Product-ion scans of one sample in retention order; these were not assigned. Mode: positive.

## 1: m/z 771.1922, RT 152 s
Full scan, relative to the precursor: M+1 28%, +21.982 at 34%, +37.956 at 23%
| mass/charge | norm. int. % |
| ---: | ---: |
| 395.069 | 13 |
| 527.107 | 100 |
| 545.146 | 6 |
| 549.503 | 6 |
| 695.498 | 9 |
| 712.464 | 6 |
| 754.556 | 59 |
| 771.189 | 17 |

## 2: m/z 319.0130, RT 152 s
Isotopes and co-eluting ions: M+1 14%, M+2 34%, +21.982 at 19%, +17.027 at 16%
| mass/charge | norm. int. % |
| ---: | ---: |
| 47.922 | 14 |
| 59.941 | 14 |
| 69.937 | 14 |
| 98.984 | 14 |
| 110.978 | 69 |
| 131.041 | 14 |
| 132.155 | 14 |
| 136.066 | 14 |
| 146.107 | 14 |
| 150.993 | 100 |
| 153.005 | 14 |
| 157.054 | 14 |
| 161.956 | 14 |
| 169.008 | 14 |
| 171.003 | 28 |
| 211.092 | 28 |
| 223.012 | 41 |
| 256.166 | 28 |

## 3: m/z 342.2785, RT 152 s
| mass/charge | norm. int. % |
| ---: | ---: |
| 44.069 | 9 |
| 60.086 | 9 |
| 69.066 | 9 |
| 85.032 | 100 |
| 96.926 | 27 |
| 98.929 | 9 |
| 110.976 | 9 |
| 125.066 | 9 |
| 136.067 | 27 |
| 144.109 | 18 |
| 150.991 | 9 |
| 163.156 | 9 |
| 184.003 | 9 |
| 200.037 | 9 |
| 205.250 | 9 |
| 231.142 | 9 |
| 232.171 | 9 |
| 244.061 | 9 |

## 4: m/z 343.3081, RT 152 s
| mass/charge | norm. int. % |
| ---: | ---: |
| 85.031 | 4 |
| 95.085 | 4 |
| 98.922 | 9 |
| 110.975 | 4 |
| 183.182 | 7 |
| 240.240 | 100 |

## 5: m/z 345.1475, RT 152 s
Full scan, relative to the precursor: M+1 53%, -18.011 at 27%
| mass/charge | norm. int. % |
| ---: | ---: |
| 57.072 | 6 |
| 85.031 | 45 |
| 86.031 | 20 |
| 136.066 | 87 |
| 210.084 | 100 |
| 240.240 | 31 |
| 282.202 | 6 |

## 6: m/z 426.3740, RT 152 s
| mass/charge | norm. int. % |
| ---: | ---: |
| 60.082 | 13 |
| 85.029 | 100 |
| 144.106 | 5 |
| 367.306 | 10 |
| 426.379 | 73 |

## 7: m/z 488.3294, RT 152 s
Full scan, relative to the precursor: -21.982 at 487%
| mass/charge | norm. int. % |
| ---: | ---: |
| 85.032 | 54 |
| 86.102 | 21 |
| 136.075 | 11 |
| 151.054 | 11 |
| 155.035 | 11 |
| 170.965 | 11 |
| 177.004 | 11 |
| 184.068 | 11 |
| 191.181 | 11 |
| 213.020 | 21 |
| 215.059 | 11 |
| 258.066 | 11 |
| 261.070 | 21 |
| 426.222 | 21 |
| 426.379 | 100 |
| 429.251 | 60 |
| 445.284 | 81 |
| 488.329 | 54 |

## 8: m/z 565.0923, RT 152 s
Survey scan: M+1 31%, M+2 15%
| mass/charge | norm. int. % |
| ---: | ---: |
| 103.919 | 7 |
| 104.110 | 7 |
| 155.941 | 7 |
| 182.142 | 7 |
| 184.077 | 13 |
| 211.006 | 7 |
| 223.010 | 20 |
| 263.022 | 13 |
| 265.027 | 13 |
| 283.041 | 33 |
| 301.059 | 13 |
| 321.011 | 83 |
| 395.066 | 100 |
| 396.073 | 13 |
| 397.083 | 20 |
| 429.265 | 13 |
| 527.129 | 69 |
| 529.122 | 13 |

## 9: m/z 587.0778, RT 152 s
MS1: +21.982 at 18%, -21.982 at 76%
| mass/charge | norm. int. % |
| ---: | ---: |
| 98.919 | 11 |
| 209.946 | 6 |
| 210.953 | 6 |
| 226.189 | 6 |
| 244.999 | 6 |
| 252.960 | 6 |
| 283.034 | 23 |
| 299.992 | 11 |
| 342.997 | 32 |
| 374.046 | 17 |
| 395.069 | 100 |
| 416.053 | 23 |
| 417.054 | 86 |
| 418.048 | 11 |
| 435.053 | 11 |
| 527.123 | 50 |
| 549.094 | 57 |
| 565.433 | 11 |

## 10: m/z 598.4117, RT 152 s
| mass/charge | norm. int. % |
| ---: | ---: |
| 86.103 | 4 |
| 104.105 | 38 |
| 172.940 | 4 |
| 184.077 | 51 |
| 253.897 | 4 |
| 262.059 | 8 |
| 267.056 | 4 |
| 274.244 | 4 |
| 283.041 | 4 |
| 307.055 | 4 |
| 320.855 | 4 |
| 335.830 | 4 |
| 382.148 | 8 |
| 417.060 | 8 |
| 527.136 | 8 |
| 539.325 | 12 |
| 580.409 | 12 |
| 598.409 | 100 |

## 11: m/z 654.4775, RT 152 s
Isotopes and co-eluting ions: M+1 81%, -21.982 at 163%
| mass/charge | norm. int. % |
| ---: | ---: |
| 71.049 | 4 |
| 73.046 | 4 |
| 93.871 | 4 |
| 97.076 | 4 |
| 104.113 | 22 |
| 153.934 | 4 |
| 158.070 | 4 |
| 167.914 | 4 |
| 184.081 | 46 |
| 258.118 | 4 |
| 278.956 | 4 |
| 288.262 | 4 |
| 313.914 | 4 |
| 410.254 | 9 |
| 595.412 | 9 |
| 598.406 | 29 |
| 636.476 | 9 |
| 654.474 | 100 |

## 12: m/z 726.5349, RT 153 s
| mass/charge | norm. int. % |
| ---: | ---: |
| 86.099 | 10 |
| 87.105 | 5 |
| 104.107 | 10 |
| 110.128 | 5 |
| 136.929 | 5 |
| 146.981 | 5 |
| 177.965 | 5 |
| 184.079 | 5 |
| 263.054 | 5 |
| 347.231 | 5 |
| 354.997 | 5 |
| 390.904 | 5 |
| 482.282 | 10 |
| 543.517 | 21 |
| 654.478 | 21 |
| 666.516 | 15 |
| 667.521 | 100 |
| 724.314 | 10 |

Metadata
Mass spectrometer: ABI Sciex 6600 TripleTOF
Preparation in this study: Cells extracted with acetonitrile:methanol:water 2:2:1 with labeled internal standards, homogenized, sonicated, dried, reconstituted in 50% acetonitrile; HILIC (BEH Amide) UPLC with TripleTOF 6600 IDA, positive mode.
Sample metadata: run type: pooled QC; material: Breast cancer cells; treatment: quality control; chromatography: Reversed phase; ACQUITY UPLC BEH Amide (100 x 2.1mm,1.7um)
Dataset: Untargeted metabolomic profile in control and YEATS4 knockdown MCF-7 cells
